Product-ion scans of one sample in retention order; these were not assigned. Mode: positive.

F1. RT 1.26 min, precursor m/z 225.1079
| m/z | rel. int. |
|---|---|
| 225.1102 | 100 |
| 206.9794 | 30 |
| 159.9709 | 27 |
| 130.0385 | 20 |
| 207.9806 | 20 |
| 112.9493 | 17 |
| 167.0668 | 17 |
| 171.9594 | 17 |
| 191.1109 | 14 |
| 204.0929 | 11 |

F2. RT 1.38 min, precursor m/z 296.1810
| m/z | rel. int. |
|---|---|
| 183.0992 | 100 |
| 260.0816 | 23 |
| 184.1029 | 20 |
| 266.9447 | 19 |
| 258.0206 | 17 |
| 204.0193 | 17 |
| 185.1024 | 16 |
| 225.1604 | 15 |
| 274.8901 | 15 |
| 254.0311 | 14 |
| 183.0624 | 12 |
| 143.1052 | 9 |
| 279.1260 | 9 |

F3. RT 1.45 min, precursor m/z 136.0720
| m/z | rel. int. |
|---|---|
| 136.0733 | 100 |
| 123.5358 | 29 |

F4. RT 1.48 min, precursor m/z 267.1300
| m/z | rel. int. |
|---|---|
| 267.1288 | 100 |
| 182.0259 | 27 |
| 231.1395 | 25 |
| 222.9359 | 24 |
| 199.1132 | 23 |
| 246.0103 | 22 |
| 189.1280 | 20 |
| 243.0052 | 20 |
| 249.1437 | 20 |
| 249.0831 | 18 |
| 249.9869 | 18 |
| 213.1325 | 17 |
| 217.0902 | 11 |
| 257.3037 | 10 |

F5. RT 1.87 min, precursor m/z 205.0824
| m/z | rel. int. |
|---|---|
| 97.1045 | 100 |
| 170.9395 | 94 |
| 115.0712 | 91 |
| 147.0433 | 85 |
| 90.9775 | 82 |
| 176.0730 | 82 |
| 105.0333 | 73 |
| 159.0817 | 70 |
| 167.0588 | 61 |
| 169.0855 | 58 |
| 188.0723 | 58 |
| 185.9481 | 36 |

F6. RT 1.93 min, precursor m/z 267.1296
| m/z | rel. int. |
|---|---|
| 267.1301 | 100 |
| 204.9189 | 25 |
| 210.0825 | 16 |
| 185.1184 | 14 |
| 193.1841 | 13 |
| 249.1222 | 12 |
| 264.7980 | 12 |
| 185.0182 | 12 |
| 265.0119 | 11 |
| 203.1836 | 11 |
| 209.0792 | 11 |
| 194.9041 | 10 |
| 181.0442 | 9 |

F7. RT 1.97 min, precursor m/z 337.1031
| m/z | rel. int. |
|---|---|
| 337.1059 | 100 |
| 321.1116 | 13 |
| 321.1438 | 13 |
| 314.1870 | 13 |
| 252.0957 | 12 |
| 140.0675 | 12 |
| 321.9651 | 12 |
| 149.1038 | 10 |
| 101.0615 | 10 |
| 176.0605 | 10 |
| 232.0892 | 10 |
| 175.1290 | 10 |
| 275.0853 | 10 |
| 240.1308 | 9 |
| 249.0474 | 9 |
| 299.1157 | 9 |
| 335.1911 | 9 |
| 129.1026 | 8 |

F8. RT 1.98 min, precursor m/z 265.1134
| m/z | rel. int. |
|---|---|
| 120.0802 | 100 |
| 250.0824 | 79 |
| 135.0853 | 68 |
| 232.9212 | 68 |
| 219.1412 | 60 |
| 118.0798 | 58 |
| 113.0576 | 57 |
| 222.1170 | 55 |
| 226.1209 | 55 |
| 215.0216 | 53 |
| 169.0552 | 51 |
| 197.0177 | 51 |
| 187.0041 | 47 |
| 259.0039 | 47 |
| 229.0682 | 43 |
| 247.0620 | 43 |
| 249.0945 | 43 |
| 212.9039 | 38 |

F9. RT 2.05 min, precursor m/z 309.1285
| m/z | rel. int. |
|---|---|
| 309.1298 | 100 |
| 95.0879 | 25 |
| 264.9142 | 24 |
| 110.0765 | 19 |
| 301.3159 | 19 |
| 115.0349 | 17 |
| 251.1691 | 17 |
| 264.0786 | 17 |
| 113.0740 | 16 |
| 283.0315 | 16 |
| 86.0836 | 13 |
| 290.0330 | 13 |
| 307.1095 | 13 |
| 245.0803 | 12 |
| 251.1217 | 10 |
| 234.2778 | 4 |

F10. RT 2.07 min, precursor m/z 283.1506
| m/z | rel. int. |
|---|---|
| 283.1504 | 100 |
| 139.0389 | 33 |
| 281.1376 | 33 |
| 123.0421 | 16 |
| 165.0526 | 14 |
| 260.0937 | 13 |
| 251.0888 | 10 |
| 139.0670 | 10 |
| 105.0292 | 9 |
| 144.0784 | 9 |
| 225.1059 | 9 |
| 113.0572 | 8 |
| 240.1267 | 8 |
| 266.9522 | 8 |
| 270.9119 | 8 |
| 90.0473 | 8 |
| 166.0719 | 8 |
| 265.1482 | 8 |

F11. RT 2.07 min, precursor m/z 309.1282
| m/z | rel. int. |
|---|---|
| 309.1289 | 100 |
| 139.0412 | 17 |
| 175.1309 | 16 |
| 213.0541 | 15 |
| 190.9675 | 14 |
| 219.0902 | 14 |
| 190.8849 | 13 |
| 266.0726 | 11 |
| 293.0969 | 11 |
| 293.1378 | 10 |
| 276.0925 | 9 |
| 293.1617 | 7 |
| 278.9689 | 4 |

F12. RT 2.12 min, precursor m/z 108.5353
| m/z | rel. int. |
|---|---|
| 88.0235 | 100 |
| 96.0088 | 73 |
| 87.0045 | 32 |

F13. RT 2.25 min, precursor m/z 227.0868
| m/z | rel. int. |
|---|---|
| 227.0887 | 100 |
| 225.0763 | 79 |
| 163.0728 | 63 |
| 150.9229 | 62 |
| 210.1545 | 54 |
| 147.0000 | 52 |
| 125.0948 | 50 |
| 209.9525 | 50 |
| 216.9790 | 46 |
| 149.0596 | 40 |
| 167.1053 | 40 |
| 173.1155 | 40 |
| 225.1092 | 33 |
| 193.1231 | 31 |
| 189.0078 | 25 |

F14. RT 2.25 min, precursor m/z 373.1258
| m/z | rel. int. |
|---|---|
| 373.1230 | 100 |
| 262.9829 | 32 |
| 371.2631 | 29 |
| 181.0468 | 28 |
| 273.1161 | 28 |
| 284.0580 | 28 |
| 289.0518 | 28 |
| 290.8853 | 26 |
| 185.0804 | 25 |
| 244.0653 | 25 |
| 272.1657 | 24 |
| 316.1375 | 24 |
| 343.0712 | 24 |
| 198.1200 | 22 |
| 223.0552 | 21 |
| 287.0902 | 21 |
| 311.1892 | 21 |
| 290.1317 | 20 |

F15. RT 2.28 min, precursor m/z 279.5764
| m/z | rel. int. |
|---|---|
| 268.0721 | 100 |
| 185.0793 | 56 |
| 259.0655 | 53 |
| 277.0756 | 36 |
| 263.0978 | 30 |
| 183.0649 | 30 |
| 270.0771 | 22 |
| 211.0526 | 21 |
| 179.0591 | 20 |
| 116.0713 | 20 |
| 164.0713 | 20 |
| 214.0498 | 20 |
| 244.0624 | 20 |
| 170.0625 | 19 |
| 237.0265 | 18 |
| 156.0348 | 17 |
| 232.0516 | 17 |
| 235.0622 | 17 |

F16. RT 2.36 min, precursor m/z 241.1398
| m/z | rel. int. |
|---|---|
| 241.1420 | 100 |
| 221.0656 | 17 |
| 132.1012 | 15 |
| 178.0952 | 12 |
| 213.0426 | 12 |
| 225.1270 | 12 |
| 213.9185 | 11 |
| 157.0363 | 9 |
| 165.0086 | 9 |
| 188.9968 | 8 |
| 223.1295 | 8 |
| 220.1025 | 8 |
| 197.1288 | 7 |
| 207.1025 | 7 |
| 212.9293 | 6 |
| 239.0326 | 6 |
| 179.1012 | 5 |
| 197.0282 | 4 |

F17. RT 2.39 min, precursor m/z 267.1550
| m/z | rel. int. |
|---|---|
| 267.1545 | 100 |
| 139.0482 | 30 |
| 217.0463 | 29 |
| 245.0959 | 26 |
| 187.0741 | 25 |
| 197.0280 | 25 |
| 209.1306 | 25 |
| 249.1142 | 23 |
| 229.0733 | 21 |
| 195.0205 | 20 |
| 129.0998 | 19 |
| 191.0941 | 17 |
| 241.0410 | 17 |
| 251.0902 | 17 |

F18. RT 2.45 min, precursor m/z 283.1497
| m/z | rel. int. |
|---|---|
| 283.1530 | 100 |
| 160.9915 | 15 |
| 265.1426 | 15 |
| 215.0239 | 10 |
| 167.0719 | 10 |
| 281.1020 | 10 |
| 127.0289 | 9 |
| 183.1078 | 9 |
| 245.8981 | 9 |
| 173.1286 | 9 |
| 265.0409 | 9 |
| 266.2548 | 8 |
| 263.9915 | 8 |
| 147.1183 | 7 |
| 151.0697 | 7 |
| 271.0072 | 7 |
| 281.1437 | 7 |
| 267.1329 | 7 |

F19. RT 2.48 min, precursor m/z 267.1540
| m/z | rel. int. |
|---|---|
| 267.1569 | 100 |
| 239.0358 | 25 |
| 205.1127 | 20 |
| 228.7361 | 19 |
| 249.1140 | 19 |
| 209.1309 | 18 |
| 249.1598 | 18 |
| 169.0546 | 17 |
| 210.1141 | 15 |
| 251.1220 | 14 |
| 249.0875 | 14 |
| 123.1313 | 13 |
| 250.1100 | 13 |
| 224.1600 | 10 |

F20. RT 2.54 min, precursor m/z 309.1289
| m/z | rel. int. |
|---|---|
| 309.1307 | 100 |
| 90.0550 | 27 |
| 117.0948 | 27 |
| 177.0157 | 26 |
| 292.0993 | 25 |
| 268.0812 | 24 |
| 262.0957 | 23 |
| 181.0523 | 22 |
| 207.1343 | 22 |
| 213.0051 | 22 |
| 269.0345 | 22 |
| 249.0720 | 21 |
| 237.0634 | 20 |
| 194.0154 | 17 |
| 137.0573 | 17 |
| 225.1123 | 15 |
| 275.2003 | 15 |
| 307.1485 | 14 |

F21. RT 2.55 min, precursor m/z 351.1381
| m/z | rel. int. |
|---|---|
| 351.1380 | 100 |
| 320.0480 | 26 |
| 223.1146 | 25 |
| 104.0499 | 24 |
| 182.0826 | 24 |
| 327.1555 | 24 |
| 191.0200 | 22 |
| 349.1794 | 22 |
| 101.0571 | 21 |
| 181.0548 | 21 |
| 205.0898 | 21 |
| 233.0725 | 21 |
| 234.0860 | 20 |
| 266.0729 | 20 |
| 105.0354 | 20 |
| 166.0874 | 20 |
| 241.0536 | 20 |
| 310.9503 | 20 |

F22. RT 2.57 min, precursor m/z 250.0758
| m/z | rel. int. |
|---|---|
| 250.0773 | 100 |
| 193.0608 | 76 |
| 201.0045 | 53 |
| 133.0487 | 49 |
| 117.0192 | 27 |
| 163.0073 | 27 |
| 202.0211 | 27 |
| 169.0856 | 26 |
| 163.0523 | 24 |
| 234.9551 | 24 |
| 107.0401 | 24 |
| 184.0634 | 24 |
| 221.0521 | 24 |
| 237.0262 | 24 |
| 168.0772 | 23 |
| 214.9186 | 22 |
| 176.0308 | 21 |
| 211.1429 | 21 |

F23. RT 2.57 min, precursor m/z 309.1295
| m/z | rel. int. |
|---|---|
| 309.1296 | 100 |
| 286.0517 | 27 |
| 292.1261 | 23 |
| 99.0412 | 21 |
| 213.0978 | 19 |
| 253.1805 | 18 |
| 251.1219 | 18 |
| 286.9281 | 17 |
| 304.1677 | 17 |
| 220.9897 | 16 |
| 279.0721 | 16 |
| 290.1213 | 15 |
| 307.0434 | 15 |
| 289.1283 | 14 |
| 304.9601 | 13 |
| 291.1127 | 12 |
| 307.1374 | 10 |
| 171.1245 | 9 |

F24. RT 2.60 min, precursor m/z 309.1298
| m/z | rel. int. |
|---|---|
| 309.1306 | 100 |
| 225.1538 | 21 |
| 271.1676 | 15 |
| 219.1167 | 14 |
| 151.0378 | 13 |
| 123.0472 | 12 |
| 183.1292 | 12 |
| 101.0470 | 12 |
| 279.0421 | 12 |
| 293.1822 | 11 |
| 165.0904 | 11 |
| 247.0891 | 10 |
| 136.0796 | 10 |
| 207.0078 | 10 |
| 291.1636 | 10 |
| 143.1072 | 9 |
| 281.0851 | 9 |
| 227.1213 | 9 |

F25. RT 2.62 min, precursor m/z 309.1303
| m/z | rel. int. |
|---|---|
| 309.1303 | 100 |
| 95.0821 | 23 |
| 247.1111 | 19 |
| 235.0558 | 18 |
| 123.0472 | 18 |
| 307.2004 | 17 |
| 235.0917 | 17 |
| 273.1883 | 15 |
| 219.0755 | 15 |
| 205.1211 | 14 |
| 241.0535 | 14 |
| 256.9111 | 13 |
| 291.2078 | 13 |
| 293.0834 | 13 |
| 307.1201 | 13 |
| 239.0726 | 13 |
| 269.0599 | 12 |
| 175.1573 | 11 |

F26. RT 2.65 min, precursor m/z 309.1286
| m/z | rel. int. |
|---|---|
| 309.1307 | 100 |
| 230.0754 | 17 |
| 257.0072 | 17 |
| 169.1194 | 16 |
| 233.0544 | 16 |
| 212.9846 | 14 |
| 299.1148 | 14 |
| 234.0882 | 13 |
| 281.0687 | 13 |
| 257.0615 | 13 |
| 172.0926 | 12 |
| 307.1065 | 12 |
| 102.0546 | 12 |
| 167.0642 | 12 |
| 220.0968 | 11 |
| 290.0877 | 11 |
| 307.1414 | 11 |
| 179.0640 | 10 |

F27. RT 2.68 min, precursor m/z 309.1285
| m/z | rel. int. |
|---|---|
| 309.1303 | 100 |
| 307.1163 | 25 |
| 254.0690 | 19 |
| 220.1087 | 18 |
| 121.1133 | 18 |
| 139.0485 | 18 |
| 279.0725 | 17 |
| 213.0458 | 17 |
| 133.0949 | 16 |
| 247.1209 | 16 |
| 197.1207 | 14 |
| 208.9976 | 14 |
| 212.1167 | 14 |
| 292.0994 | 14 |
| 219.0994 | 14 |
| 225.0944 | 14 |
| 249.1443 | 13 |
| 145.0941 | 13 |

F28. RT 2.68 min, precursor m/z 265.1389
| m/z | rel. int. |
|---|---|
| 265.1420 | 100 |
| 207.1008 | 43 |
| 257.1255 | 30 |
| 194.0571 | 16 |
| 189.0894 | 15 |
| 249.1174 | 15 |
| 155.1208 | 14 |
| 179.1148 | 14 |
| 160.9917 | 13 |
| 219.0774 | 13 |
| 175.0996 | 11 |
| 236.0893 | 11 |
| 97.9918 | 11 |
| 188.0673 | 11 |
| 209.1080 | 11 |
| 207.0684 | 10 |
| 237.0757 | 10 |
| 219.0945 | 10 |

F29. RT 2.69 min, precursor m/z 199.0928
| m/z | rel. int. |
|---|---|
| 199.0915 | 100 |
| 152.0580 | 24 |
| 157.9814 | 21 |
| 146.0529 | 19 |
| 140.0484 | 18 |
| 165.0908 | 18 |
| 139.0744 | 17 |
| 99.0454 | 14 |
| 181.0819 | 14 |
| 152.1784 | 4 |

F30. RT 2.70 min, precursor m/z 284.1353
| m/z | rel. int. |
|---|---|
| 144.9742 | 100 |
| 113.0235 | 97 |
| 131.1036 | 92 |
| 267.1224 | 92 |
| 181.0604 | 87 |
| 203.0277 | 87 |
| 123.0784 | 84 |
| 183.0219 | 79 |
| 225.1065 | 79 |
| 189.0765 | 76 |
| 219.1143 | 74 |
| 234.1047 | 74 |
| 149.0962 | 66 |
| 266.0765 | 63 |
| 113.0574 | 61 |
| 267.1496 | 61 |
| 220.1414 | 58 |
| 183.1081 | 55 |

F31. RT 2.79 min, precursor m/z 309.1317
| m/z | rel. int. |
|---|---|
| 139.0500 | 100 |
| 231.0674 | 100 |
| 120.0832 | 93 |
| 201.0094 | 85 |
| 170.9763 | 83 |
| 251.1570 | 83 |
| 289.0712 | 80 |
| 290.7327 | 80 |
| 174.0813 | 78 |
| 307.1939 | 78 |
| 151.0381 | 75 |
| 208.1013 | 75 |
| 107.0823 | 73 |
| 222.0809 | 73 |
| 149.0597 | 70 |
| 239.0637 | 70 |
| 307.1520 | 70 |
| 165.0907 | 65 |

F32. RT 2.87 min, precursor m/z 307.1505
| m/z | rel. int. |
|---|---|
| 307.1517 | 100 |
| 181.0468 | 53 |
| 305.1377 | 29 |
| 286.0687 | 23 |
| 137.0571 | 22 |
| 250.1068 | 21 |
| 277.0664 | 21 |
| 265.0700 | 20 |
| 221.0698 | 19 |
| 287.0834 | 17 |
| 182.0557 | 16 |
| 121.0368 | 15 |
| 224.9568 | 15 |
| 195.0652 | 14 |
| 298.9838 | 14 |
| 219.0123 | 13 |
| 255.1396 | 13 |
| 299.0872 | 13 |

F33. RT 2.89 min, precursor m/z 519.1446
| m/z | rel. int. |
|---|---|
| 519.1469 | 100 |
| 267.1512 | 24 |
| 387.0880 | 23 |
| 303.1027 | 22 |
| 517.1677 | 20 |
| 277.1063 | 18 |
| 265.1425 | 17 |
| 496.0434 | 17 |
| 365.0500 | 16 |
| 354.0728 | 16 |
| 197.0786 | 15 |
| 371.7353 | 15 |
| 467.3091 | 15 |
| 479.8815 | 15 |
| 505.9120 | 15 |
| 181.0548 | 14 |
| 202.0836 | 14 |
| 320.0232 | 14 |

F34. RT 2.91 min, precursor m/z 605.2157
| m/z | rel. int. |
|---|---|
| 605.2242 | 100 |
| 475.0613 | 34 |
| 307.1562 | 33 |
| 249.1196 | 31 |
| 145.0488 | 29 |
| 477.1601 | 29 |
| 499.0432 | 29 |
| 539.6312 | 29 |
| 602.5613 | 29 |
| 450.1813 | 28 |
| 490.2470 | 28 |
| 233.0945 | 27 |
| 443.1656 | 27 |
| 474.8703 | 27 |
| 510.6591 | 27 |
| 489.1849 | 26 |
| 490.8380 | 26 |
| 538.1194 | 26 |

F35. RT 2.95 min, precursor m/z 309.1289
| m/z | rel. int. |
|---|---|
| 309.1301 | 100 |
| 181.0524 | 16 |
| 229.7768 | 16 |
| 233.0486 | 15 |
| 307.1614 | 15 |
| 281.1158 | 14 |
| 215.1586 | 13 |
| 215.0242 | 13 |
| 79.0516 | 12 |
| 99.0474 | 12 |
| 123.1160 | 12 |
| 283.9444 | 12 |
| 125.0593 | 12 |
| 140.0485 | 12 |
| 169.1274 | 12 |
| 255.0446 | 12 |
| 297.0930 | 12 |
| 175.1077 | 11 |

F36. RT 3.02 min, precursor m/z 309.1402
| m/z | rel. int. |
|---|---|
| 309.1417 | 100 |
| 307.1529 | 13 |
| 139.0473 | 11 |
| 249.1161 | 7 |
| 159.0671 | 7 |
| 217.0087 | 6 |
| 239.1255 | 6 |
| 175.0602 | 6 |
| 261.1103 | 6 |
| 175.1261 | 6 |
| 181.0508 | 5 |
| 209.1226 | 5 |
| 291.3172 | 5 |
| 249.0941 | 5 |
| 279.8917 | 5 |
| 219.0789 | 5 |
| 291.1375 | 5 |
| 137.1110 | 5 |

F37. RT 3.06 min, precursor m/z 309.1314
| m/z | rel. int. |
|---|---|
| 309.1317 | 100 |
| 307.1512 | 92 |
| 151.0209 | 24 |
| 97.0262 | 23 |
| 259.9658 | 22 |
| 246.0826 | 22 |
| 128.0388 | 19 |
| 135.0804 | 19 |
| 236.1016 | 19 |
| 145.0437 | 19 |
| 161.0574 | 19 |
| 291.1030 | 19 |
| 280.0182 | 18 |
| 293.1201 | 18 |
| 203.0872 | 17 |
| 229.0798 | 17 |
| 263.1075 | 17 |
| 237.0879 | 16 |

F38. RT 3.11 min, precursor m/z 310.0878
| m/z | rel. int. |
|---|---|
| 308.1568 | 100 |
| 199.0657 | 51 |
| 292.0990 | 51 |
| 99.0452 | 48 |
| 291.0822 | 48 |
| 161.0900 | 47 |
| 237.0256 | 42 |
| 264.0982 | 42 |
| 294.2062 | 42 |
| 273.9558 | 40 |
| 191.0997 | 36 |
| 245.0681 | 34 |
| 263.0780 | 34 |
| 293.1505 | 34 |
| 249.1220 | 32 |
| 262.9441 | 32 |
| 219.1227 | 31 |
| 221.1675 | 30 |

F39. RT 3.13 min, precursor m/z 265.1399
| m/z | rel. int. |
|---|---|
| 265.1422 | 100 |
| 249.1446 | 13 |
| 209.1166 | 9 |
| 113.0550 | 6 |
| 197.1119 | 6 |
| 249.0526 | 6 |
| 248.1358 | 5 |
| 149.0959 | 5 |
| 161.0368 | 5 |
| 206.0748 | 5 |
| 243.0488 | 5 |
| 249.1107 | 5 |
| 127.0804 | 5 |
| 209.0932 | 4 |
| 243.0177 | 4 |
| 219.1314 | 4 |
| 246.1165 | 4 |
| 127.0534 | 4 |

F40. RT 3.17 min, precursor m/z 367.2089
| m/z | rel. int. |
|---|---|
| 367.2061 | 100 |
| 357.9058 | 30 |
| 365.1452 | 29 |
| 165.0908 | 26 |
| 349.1951 | 23 |
| 265.0023 | 23 |
| 209.1225 | 20 |
| 293.8618 | 20 |
| 323.1234 | 20 |
| 365.1962 | 20 |
| 365.2234 | 20 |
| 189.0491 | 19 |
| 237.0298 | 19 |
| 267.1561 | 19 |
| 348.6939 | 18 |
| 155.0688 | 17 |
| 209.0765 | 17 |
| 182.0828 | 16 |

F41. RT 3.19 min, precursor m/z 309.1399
| m/z | rel. int. |
|---|---|
| 309.1433 | 100 |
| 291.1335 | 98 |
| 292.1389 | 21 |
| 273.1258 | 12 |
| 99.0798 | 7 |
| 307.1537 | 6 |
| 113.0610 | 5 |
| 121.0424 | 5 |
| 291.0420 | 4 |
| 291.0762 | 4 |
| 183.1055 | 4 |
| 247.1367 | 4 |
| 134.9879 | 3 |
| 181.0417 | 3 |
| 299.1806 | 3 |
| 153.0863 | 3 |
| 222.9861 | 3 |
| 223.1150 | 3 |

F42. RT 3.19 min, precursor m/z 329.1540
| m/z | rel. int. |
|---|---|
| 329.1571 | 100 |
| 327.1741 | 22 |
| 149.0525 | 17 |
| 235.9671 | 16 |
| 209.0535 | 14 |
| 293.2613 | 13 |
| 294.8904 | 13 |
| 95.0882 | 12 |
| 188.0237 | 12 |
| 313.1566 | 12 |
| 255.0637 | 12 |
| 301.0713 | 12 |
| 313.0579 | 12 |
| 193.0859 | 11 |
| 213.0750 | 11 |
| 287.1446 | 11 |
| 327.1993 | 11 |
| 211.0738 | 11 |

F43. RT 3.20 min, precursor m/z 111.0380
| m/z | rel. int. |
|---|---|
| 88.0237 | 100 |
| 87.0046 | 92 |
| 97.0263 | 64 |
| 108.0201 | 31 |

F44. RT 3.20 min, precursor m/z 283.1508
| m/z | rel. int. |
|---|---|
| 283.1507 | 100 |
| 245.1465 | 26 |
| 265.1481 | 24 |
| 163.1137 | 24 |
| 127.0784 | 23 |
| 267.1626 | 23 |
| 173.0686 | 22 |
| 249.1822 | 21 |
| 86.0968 | 20 |
| 177.0075 | 20 |
| 113.0256 | 19 |
| 194.0821 | 19 |
| 161.0347 | 17 |
| 253.0892 | 17 |
| 176.0524 | 15 |
| 207.2061 | 15 |
| 266.1383 | 12 |
| 218.9139 | 10 |

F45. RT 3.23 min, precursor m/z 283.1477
| m/z | rel. int. |
|---|---|
| 235.1173 | 100 |
| 184.1705 | 93 |
| 264.1545 | 91 |
| 191.0725 | 86 |
| 272.1102 | 86 |
| 110.0224 | 82 |
| 275.1277 | 80 |
| 129.0639 | 75 |
| 223.0979 | 73 |
| 124.9991 | 68 |
| 164.0739 | 68 |
| 202.0158 | 68 |
| 137.0573 | 66 |
| 211.0963 | 66 |
| 227.0948 | 66 |
| 227.1218 | 61 |
| 128.9847 | 59 |
| 153.0911 | 59 |

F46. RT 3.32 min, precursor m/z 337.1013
| m/z | rel. int. |
|---|---|
| 337.1017 | 100 |
| 212.1481 | 16 |
| 257.0291 | 15 |
| 123.0428 | 14 |
| 269.0990 | 13 |
| 151.0414 | 13 |
| 274.8926 | 13 |
| 335.1803 | 12 |
| 97.0555 | 12 |
| 223.0936 | 12 |
| 265.1443 | 11 |
| 329.6562 | 11 |
| 223.1382 | 11 |
| 286.0751 | 11 |
| 310.9149 | 11 |
| 276.1586 | 10 |
| 318.1339 | 10 |
| 288.1234 | 10 |

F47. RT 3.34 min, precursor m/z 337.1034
| m/z | rel. int. |
|---|---|
| 337.1034 | 100 |
| 335.1819 | 32 |
| 305.0856 | 31 |
| 260.1004 | 26 |
| 329.8989 | 25 |
| 335.1387 | 24 |
| 181.0388 | 22 |
| 265.1522 | 21 |
| 168.0773 | 21 |
| 235.0896 | 21 |
| 228.0710 | 20 |
| 301.0570 | 20 |
| 119.0683 | 19 |
| 216.0326 | 19 |
| 225.0763 | 19 |
| 259.0897 | 19 |
| 319.1830 | 19 |
| 143.0835 | 18 |

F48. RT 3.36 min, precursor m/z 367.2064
| m/z | rel. int. |
|---|---|
| 367.2108 | 100 |
| 251.1256 | 43 |
| 350.1984 | 18 |
| 332.0399 | 18 |
| 293.1402 | 16 |
| 365.1893 | 14 |
| 181.0511 | 14 |
| 292.1569 | 14 |
| 78.1087 | 13 |
| 169.1271 | 13 |
| 195.1041 | 12 |
| 143.1073 | 12 |
| 365.2310 | 12 |
| 97.0653 | 12 |
| 109.0635 | 12 |
| 307.1447 | 12 |
| 277.0929 | 11 |
| 348.1295 | 11 |

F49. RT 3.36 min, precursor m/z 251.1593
| m/z | rel. int. |
|---|---|
| 251.1607 | 100 |
| 186.0737 | 28 |
| 151.0721 | 21 |
| 146.1657 | 17 |
| 216.8411 | 15 |
| 217.1286 | 15 |
| 198.9083 | 14 |
| 134.9182 | 13 |
| 194.9762 | 13 |
| 165.0880 | 10 |
| 203.8823 | 5 |

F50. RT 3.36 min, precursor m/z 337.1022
| m/z | rel. int. |
|---|---|
| 337.1047 | 100 |
| 315.9533 | 24 |
| 326.1002 | 21 |
| 335.1761 | 17 |
| 321.1534 | 14 |
| 235.0854 | 13 |
| 234.0822 | 13 |
| 239.0880 | 13 |
| 291.8608 | 12 |
| 302.0909 | 11 |
| 116.9676 | 11 |
| 109.0489 | 11 |
| 227.1695 | 11 |
| 273.0830 | 11 |
| 276.1953 | 11 |
| 148.0740 | 10 |
| 319.1793 | 10 |
| 125.0992 | 10 |

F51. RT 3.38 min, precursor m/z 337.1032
| m/z | rel. int. |
|---|---|
| 337.1044 | 100 |
| 335.1789 | 32 |
| 189.0376 | 15 |
| 263.0858 | 15 |
| 233.0752 | 15 |
| 223.0935 | 14 |
| 283.1118 | 14 |
| 302.8768 | 14 |
| 269.0074 | 14 |
| 193.1006 | 13 |
| 289.9379 | 13 |
| 202.0974 | 12 |
| 221.0775 | 11 |
| 288.9181 | 11 |
| 326.8381 | 11 |
| 111.0397 | 11 |
| 189.1225 | 11 |
| 327.0974 | 11 |

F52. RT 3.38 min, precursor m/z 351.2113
| m/z | rel. int. |
|---|---|
| 351.2130 | 100 |
| 302.1078 | 22 |
| 349.2065 | 20 |
| 321.8885 | 19 |
| 195.1122 | 15 |
| 235.1258 | 15 |
| 332.1629 | 14 |
| 302.8837 | 14 |
| 341.6741 | 14 |
| 349.1169 | 14 |
| 159.0741 | 13 |
| 293.1751 | 13 |
| 235.0896 | 12 |
| 281.0915 | 12 |
| 349.0872 | 12 |
| 290.1855 | 11 |
| 296.8659 | 11 |
| 349.1588 | 11 |

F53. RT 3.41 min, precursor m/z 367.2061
| m/z | rel. int. |
|---|---|
| 367.2081 | 100 |
| 251.1235 | 79 |
| 349.2014 | 51 |
| 309.1649 | 47 |
| 365.1858 | 36 |
| 323.1760 | 32 |
| 187.9767 | 31 |
| 277.0328 | 31 |
| 265.1356 | 29 |
| 167.0664 | 28 |
| 121.0231 | 27 |
| 251.0963 | 27 |
| 305.1754 | 26 |
| 287.0593 | 25 |
| 147.9841 | 25 |
| 312.8877 | 23 |
| 333.2017 | 23 |
| 247.1296 | 22 |

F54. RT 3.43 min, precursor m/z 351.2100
| m/z | rel. int. |
|---|---|
| 351.2128 | 100 |
| 349.1685 | 20 |
| 349.2039 | 18 |
| 333.1970 | 15 |
| 184.0441 | 11 |
| 201.0854 | 11 |
| 235.0961 | 11 |
| 271.0891 | 11 |
| 285.1196 | 11 |
| 316.1552 | 11 |
| 183.1051 | 10 |
| 195.0513 | 10 |
| 320.1407 | 10 |
| 194.0707 | 9 |
| 293.1539 | 9 |
| 280.0811 | 9 |
| 176.0679 | 8 |
| 179.0932 | 8 |

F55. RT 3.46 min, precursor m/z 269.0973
| m/z | rel. int. |
|---|---|
| 269.0995 | 100 |
| 197.1122 | 15 |
| 262.1215 | 14 |
| 253.0288 | 14 |
| 252.9686 | 13 |
| 165.1316 | 11 |
| 183.0029 | 11 |
| 158.0563 | 11 |
| 267.1327 | 10 |
| 129.0910 | 10 |
| 249.0531 | 10 |
| 207.0196 | 9 |
| 215.1496 | 9 |
| 183.0810 | 7 |
| 239.0575 | 6 |
| 259.0898 | 6 |
| 201.0404 | 5 |
| 136.9523 | 5 |

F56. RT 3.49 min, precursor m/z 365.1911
| m/z | rel. int. |
|---|---|
| 365.1898 | 100 |
| 221.0739 | 49 |
| 285.0624 | 40 |
| 138.1036 | 37 |
| 363.2165 | 34 |
| 159.0894 | 33 |
| 309.1724 | 31 |
| 174.0338 | 29 |
| 307.1762 | 28 |
| 181.0789 | 26 |
| 263.1218 | 26 |
| 121.1044 | 25 |
| 148.0425 | 25 |
| 150.9816 | 25 |
| 181.0494 | 25 |
| 187.0335 | 25 |
| 216.1116 | 25 |
| 267.1492 | 25 |

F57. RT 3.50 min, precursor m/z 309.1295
| m/z | rel. int. |
|---|---|
| 309.1323 | 100 |
| 307.1557 | 31 |
| 193.1565 | 27 |
| 221.0996 | 25 |
| 238.0948 | 24 |
| 279.1091 | 23 |
| 307.1867 | 23 |
| 176.0258 | 22 |
| 251.1665 | 21 |
| 291.2015 | 20 |
| 179.0908 | 19 |
| 273.1130 | 19 |
| 301.9079 | 19 |
| 283.1025 | 19 |
| 223.0703 | 17 |
| 305.0511 | 17 |
| 243.0741 | 17 |
| 247.0927 | 17 |

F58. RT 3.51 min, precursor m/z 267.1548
| m/z | rel. int. |
|---|---|
| 267.1570 | 100 |
| 158.1490 | 35 |
| 207.1429 | 34 |
| 246.1170 | 33 |
| 173.0974 | 29 |
| 238.9190 | 29 |
| 155.1406 | 28 |
| 93.0715 | 23 |
| 265.1384 | 23 |
| 165.0933 | 22 |
| 209.1249 | 22 |
| 206.9137 | 21 |
| 209.9931 | 21 |
| 210.1056 | 20 |
| 117.0927 | 20 |
| 159.0996 | 20 |
| 190.0882 | 19 |
| 112.0390 | 18 |

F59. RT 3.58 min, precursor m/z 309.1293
| m/z | rel. int. |
|---|---|
| 309.1280 | 100 |
| 307.1926 | 34 |
| 93.0732 | 26 |
| 195.0900 | 24 |
| 109.0987 | 22 |
| 143.1072 | 22 |
| 149.1323 | 22 |
| 209.0484 | 21 |
| 127.0691 | 20 |
| 201.1332 | 20 |
| 83.0655 | 19 |
| 217.1578 | 19 |
| 302.1461 | 19 |
| 201.0824 | 18 |
| 263.8747 | 18 |
| 267.1001 | 18 |
| 291.1191 | 18 |
| 292.1090 | 18 |

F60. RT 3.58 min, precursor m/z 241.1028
| m/z | rel. int. |
|---|---|
| 241.1026 | 100 |
| 201.0852 | 19 |
| 160.9762 | 13 |
| 165.1288 | 13 |
| 189.1281 | 13 |
| 205.1495 | 13 |
| 200.1538 | 12 |
| 165.9923 | 11 |
| 183.1157 | 10 |
| 148.0714 | 9 |
| 153.0587 | 9 |
| 191.0225 | 4 |

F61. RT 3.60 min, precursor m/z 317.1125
| m/z | rel. int. |
|---|---|
| 107.0473 | 100 |
| 317.1158 | 100 |
| 260.0996 | 45 |
| 149.0603 | 36 |
| 201.0083 | 25 |
| 291.0356 | 24 |
| 158.9968 | 24 |
| 315.1769 | 23 |
| 251.0932 | 21 |
| 267.0434 | 20 |
| 115.0370 | 19 |
| 176.0307 | 19 |
| 185.0383 | 19 |
| 131.0736 | 19 |
| 133.0496 | 18 |
| 249.0291 | 18 |
| 267.0707 | 18 |
| 309.0527 | 17 |

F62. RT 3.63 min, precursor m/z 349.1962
| m/z | rel. int. |
|---|---|
| 349.1937 | 100 |
| 299.8936 | 28 |
| 319.1686 | 28 |
| 178.7816 | 26 |
| 273.2016 | 25 |
| 82.9422 | 22 |
| 287.2319 | 22 |
| 334.1262 | 22 |
| 183.1186 | 21 |
| 211.1025 | 20 |
| 237.1275 | 20 |
| 313.1313 | 20 |
| 325.1235 | 20 |
| 165.1136 | 19 |
| 315.1185 | 19 |
| 344.1565 | 19 |
| 181.1218 | 16 |
| 185.0614 | 16 |

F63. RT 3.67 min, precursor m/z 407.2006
| m/z | rel. int. |
|---|---|
| 407.2044 | 100 |
| 251.1242 | 50 |
| 389.1909 | 19 |
| 293.1321 | 17 |
| 405.1883 | 15 |
| 173.0998 | 14 |
| 240.1116 | 14 |
| 398.1404 | 13 |
| 157.1187 | 13 |
| 187.1261 | 12 |
| 195.0847 | 12 |
| 249.1095 | 12 |
| 307.0890 | 12 |
| 323.1588 | 12 |
| 349.0728 | 12 |
| 392.1075 | 12 |
| 195.0624 | 11 |
| 217.0641 | 11 |

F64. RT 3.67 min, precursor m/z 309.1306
| m/z | rel. int. |
|---|---|
| 309.1312 | 100 |
| 291.1299 | 28 |
| 290.1385 | 23 |
| 301.9041 | 22 |
| 142.1251 | 21 |
| 184.0793 | 20 |
| 223.0879 | 20 |
| 101.0471 | 19 |
| 307.1832 | 17 |
| 117.0904 | 16 |
| 143.1073 | 16 |
| 290.0842 | 16 |
| 205.1441 | 16 |
| 133.0833 | 15 |
| 199.0854 | 15 |
| 274.1241 | 15 |
| 291.0755 | 15 |
| 307.1588 | 14 |

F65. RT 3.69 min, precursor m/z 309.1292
| m/z | rel. int. |
|---|---|
| 309.1330 | 100 |
| 179.1278 | 45 |
| 136.0494 | 35 |
| 99.0432 | 33 |
| 229.0855 | 33 |
| 197.0813 | 32 |
| 222.0984 | 32 |
| 99.0829 | 31 |
| 190.0715 | 30 |
| 307.1395 | 29 |
| 290.2123 | 28 |
| 259.0864 | 28 |
| 293.1584 | 28 |
| 293.1960 | 28 |
| 297.0653 | 27 |
| 221.0875 | 24 |
| 303.1059 | 23 |
| 135.0408 | 22 |

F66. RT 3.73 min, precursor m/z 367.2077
| m/z | rel. int. |
|---|---|
| 365.1893 | 100 |
| 247.0766 | 41 |
| 367.2084 | 38 |
| 222.0210 | 32 |
| 284.1416 | 32 |
| 123.0405 | 31 |
| 365.1377 | 31 |
| 225.1126 | 30 |
| 348.1020 | 30 |
| 196.0983 | 29 |
| 213.1093 | 29 |
| 327.0939 | 29 |
| 183.0834 | 27 |
| 321.1281 | 26 |
| 353.0987 | 26 |
| 139.0271 | 25 |
| 165.0929 | 24 |
| 208.9838 | 23 |

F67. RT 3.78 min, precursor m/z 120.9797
| m/z | rel. int. |
|---|---|
| 84.9604 | 100 |
| 102.9751 | 26 |
| 120.9809 | 22 |

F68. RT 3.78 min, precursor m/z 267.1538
| m/z | rel. int. |
|---|---|
| 267.1551 | 100 |
| 265.1581 | 32 |
| 180.0783 | 29 |
| 105.0315 | 25 |
| 124.0458 | 25 |
| 125.0638 | 25 |
| 235.0991 | 24 |
| 250.9411 | 23 |
| 259.0805 | 23 |
| 174.8995 | 22 |
| 229.1221 | 20 |
| 165.0729 | 19 |
| 153.0235 | 17 |
| 147.0824 | 16 |
| 209.1226 | 16 |
| 233.1154 | 16 |
| 197.1348 | 16 |
| 187.0692 | 15 |

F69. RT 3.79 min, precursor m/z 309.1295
| m/z | rel. int. |
|---|---|
| 169.1196 | 100 |
| 293.2083 | 90 |
| 156.1071 | 80 |
| 101.0573 | 65 |
| 222.0068 | 63 |
| 135.0805 | 61 |
| 179.0669 | 61 |
| 183.1351 | 61 |
| 125.0960 | 59 |
| 185.0752 | 59 |
| 199.0716 | 59 |
| 283.0658 | 59 |
| 291.1677 | 59 |
| 250.0978 | 57 |
| 272.1234 | 55 |
| 281.1491 | 55 |
| 165.0729 | 49 |
| 211.1752 | 49 |

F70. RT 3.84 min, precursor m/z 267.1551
| m/z | rel. int. |
|---|---|
| 267.1573 | 100 |
| 258.0461 | 31 |
| 146.0577 | 27 |
| 219.0819 | 23 |
| 260.9172 | 23 |
| 257.1065 | 21 |
| 187.0583 | 21 |
| 221.0731 | 21 |
| 191.1056 | 20 |
| 257.9981 | 20 |
| 249.1382 | 19 |
| 238.1502 | 17 |
| 207.0800 | 16 |
| 245.0561 | 16 |
| 209.1341 | 13 |
| 212.0588 | 13 |
| 251.1319 | 13 |
| 123.1204 | 12 |

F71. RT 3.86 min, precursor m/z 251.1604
| m/z | rel. int. |
|---|---|
| 251.1612 | 100 |
| 198.8888 | 15 |
| 194.0597 | 15 |
| 235.1711 | 14 |
| 233.1108 | 14 |
| 155.0041 | 11 |
| 206.9651 | 10 |
| 180.9155 | 9 |
| 214.9159 | 9 |
| 234.9493 | 9 |
| 235.1324 | 9 |
| 125.0925 | 9 |
| 98.9601 | 8 |
| 205.1526 | 8 |
| 197.0423 | 3 |

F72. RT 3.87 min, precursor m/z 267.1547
| m/z | rel. int. |
|---|---|
| 267.1586 | 100 |
| 85.0650 | 35 |
| 231.1369 | 27 |
| 239.1036 | 26 |
| 213.0456 | 25 |
| 111.0441 | 22 |
| 244.1151 | 22 |
| 98.0568 | 21 |
| 226.1023 | 21 |
| 107.0864 | 19 |
| 227.0315 | 19 |
| 248.9430 | 18 |
| 249.1472 | 15 |
| 251.1347 | 13 |
| 177.0842 | 11 |
| 215.0765 | 11 |
| 264.7233 | 11 |

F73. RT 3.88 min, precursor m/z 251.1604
| m/z | rel. int. |
|---|---|
| 251.1611 | 100 |
| 233.1504 | 10 |
| 165.0676 | 7 |
| 239.1221 | 7 |
| 230.1207 | 6 |
| 135.0942 | 6 |
| 125.1015 | 6 |
| 188.0781 | 6 |
| 169.8220 | 6 |
| 234.9495 | 5 |
| 209.1454 | 4 |
| 236.9651 | 4 |
| 100.8811 | 4 |
| 217.0701 | 4 |
| 216.9351 | 4 |
| 243.1702 | 3 |
| 232.9206 | 3 |
| 235.8628 | 2 |

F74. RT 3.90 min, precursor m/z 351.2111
| m/z | rel. int. |
|---|---|
| 351.2139 | 100 |
| 349.1953 | 31 |
| 195.1042 | 29 |
| 206.1522 | 27 |
| 155.0934 | 25 |
| 213.0806 | 25 |
| 349.2776 | 25 |
| 237.1123 | 24 |
| 306.2033 | 24 |
| 335.1136 | 24 |
| 105.0702 | 22 |
| 113.0890 | 22 |
| 189.0571 | 22 |
| 321.8963 | 22 |
| 349.2516 | 22 |
| 233.1121 | 21 |
| 240.0900 | 21 |
| 251.1190 | 20 |

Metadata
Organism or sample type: Homo sapiens
Instrument: maXis
This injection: material: skin swab, upper back; clinical group: healthy; method: reverse phase C18, positive ESI, Maxis Impact II; time: Week 5
Dataset: Lululemon clothes study
